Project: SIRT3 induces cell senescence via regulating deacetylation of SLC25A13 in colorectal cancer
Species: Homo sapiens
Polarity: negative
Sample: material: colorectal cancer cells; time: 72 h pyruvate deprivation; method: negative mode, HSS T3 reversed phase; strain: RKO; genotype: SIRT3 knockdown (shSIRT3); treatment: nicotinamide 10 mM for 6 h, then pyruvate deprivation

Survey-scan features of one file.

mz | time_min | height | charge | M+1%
224.8256 | 0.04 | 9.0e5 | - | -
232.8574 | 0.06 | 4.2e5 | - | -
248.9207 | 0.11 | 4.3e5 | - | -
216.8754 | 0.14 | 1.3e6 | - | -
213.9152 | 0.14 | 2.1e5 | - | -
240.9008 | 0.16 | 2.9e5 | - | -
132.8660 | 0.17 | 1.1e6 | - | -
187.9402 | 0.17 | 5.7e5 | - | -
189.9300 | 0.19 | 9.2e5 | 1 | 9
131.0331 | 0.19 | 8.8e5 | - | -
321.8709 | 0.19 | 4.0e5 | 1 | 17
229.9359 | 0.19 | 2.6e5 | - | -
145.9399 | 0.19 | 2.3e5 | - | -
132.8660 | 0.22 | 1.4e6 | - | -
112.9837 | 0.22 | 1.2e6 | - | -
134.8632 | 0.22 | 8.4e5 | - | -
194.9227 | 0.22 | 8.2e5 | - | -
104.9262 | 0.24 | 6.3e5 | - | -
195.9045 | 0.24 | 3.6e5 | - | -
92.9271 | 0.24 | 3.6e5 | - | -
312.8583 | 0.24 | 1.8e5 | - | -
336.8574 | 0.26 | 2.0e6 | - | -
207.9172 | 0.26 | 1.9e6 | - | -
121.0276 | 0.26 | 1.4e6 | - | -
338.8576 | 0.26 | 1.3e6 | 1 | 7
90.9317 | 0.26 | 8.6e5 | - | -
498.7822 | 0.26 | 4.6e5 | - | -
232.9298 | 0.26 | 4.6e5 | - | -
226.9077 | 0.26 | 4.3e5 | - | -
209.9175 | 0.26 | 3.8e5 | - | -
136.8614 | 0.26 | 3.6e5 | - | -
355.8481 | 0.26 | 2.8e5 | - | -
163.9270 | 0.26 | 2.6e5 | - | -
323.8712 | 0.26 | 2.3e5 | - | -
484.7875 | 0.26 | 2.2e5 | - | -
482.7877 | 0.26 | 2.0e5 | - | -
186.9324 | 0.26 | 1.7e5 | - | -
232.7627 | 0.26 | 1.7e5 | - | -
161.8831 | 0.26 | 1.6e5 | - | -
224.9074 | 0.27 | 2.1e6 | - | -
349.8661 | 0.27 | 7.2e5 | 1 | 17
362.8740 | 0.27 | 6.1e5 | - | -
305.8594 | 0.27 | 5.0e5 | - | -
89.9238 | 0.27 | 4.6e5 | - | -
239.9022 | 0.27 | 4.4e5 | - | -
310.8634 | 0.27 | 4.3e5 | - | -
342.8530 | 0.27 | 2.2e5 | - | -
453.7844 | 0.29 | 3.0e5 | - | -
91.9193 | 0.29 | 1.8e5 | - | -
324.8448 | 0.34 | 6.4e5 | - | -
146.9216 | 0.34 | 3.6e5 | - | -
455.7849 | 0.35 | 3.4e5 | - | -
441.7848 | 0.35 | 2.0e5 | - | -
101.0225 | 0.37 | 1.8e6 | - | -
242.8987 | 0.37 | 1.8e5 | - | -
117.0175 | 0.40 | 1.8e6 | - | -
134.0454 | 0.40 | 1.6e6 | - | -
127.0130 | 0.42 | 1.6e6 | - | -
91.0018 | 0.42 | 1.3e6 | - | -
469.7789 | 0.42 | 1.7e5 | - | -
326.8449 | 0.44 | 2.8e5 | - | -
232.9014 | 0.44 | 2.0e5 | - | -
103.9184 | 0.45 | 2.1e6 | - | -
159.8851 | 0.45 | 3.1e5 | - | -
148.9372 | 0.45 | 2.6e5 | - | -
496.7875 | 0.45 | 1.7e5 | - | -
163.9396 | 0.47 | 2.1e5 | - | -
192.9273 | 0.50 | 2.1e6 | - | -
241.8915 | 0.50 | 2.5e5 | - | -
145.9288 | 0.50 | 2.2e5 | - | -
228.9033 | 0.50 | 2.1e5 | - | -
241.9102 | 0.50 | 2.1e5 | - | -
233.9455 | 0.50 | 1.9e5 | - | -
309.8551 | 0.52 | 1.1e6 | - | -
348.8579 | 0.52 | 9.3e5 | - | -
306.8579 | 0.54 | 2.5e5 | - | -
324.8573 | 0.55 | 3.5e5 | - | -
369.8421 | 0.55 | 2.7e5 | - | -
511.7906 | 0.55 | 2.5e5 | - | -
320.8630 | 0.55 | 2.5e5 | - | -
243.8980 | 0.57 | 2.0e6 | - | -
352.8523 | 0.57 | 1.6e6 | - | -
252.9151 | 0.57 | 1.4e6 | - | -
224.9199 | 0.57 | 9.7e5 | - | -
245.8936 | 0.57 | 8.3e5 | - | -
205.9343 | 0.57 | 5.3e5 | - | -
197.8064 | 0.57 | 5.3e5 | - | -
311.8507 | 0.57 | 4.1e5 | - | -
500.7829 | 0.57 | 3.0e5 | - | -
274.8578 | 0.57 | 2.9e5 | - | -
199.8034 | 0.57 | 2.7e5 | - | -
457.7813 | 0.57 | 1.8e5 | - | -
233.9294 | 0.59 | 7.3e5 | - | -
350.8565 | 0.59 | 2.5e5 | - | -
134.0454 | 0.62 | 1.6e6 | - | -
244.8833 | 0.62 | 2.2e5 | - | -
269.9055 | 0.62 | 1.9e5 | - | -
209.9476 | 0.64 | 2.0e6 | 1 | 21
121.0276 | 0.64 | 1.6e6 | - | -
242.8862 | 0.64 | 6.8e5 | - | -
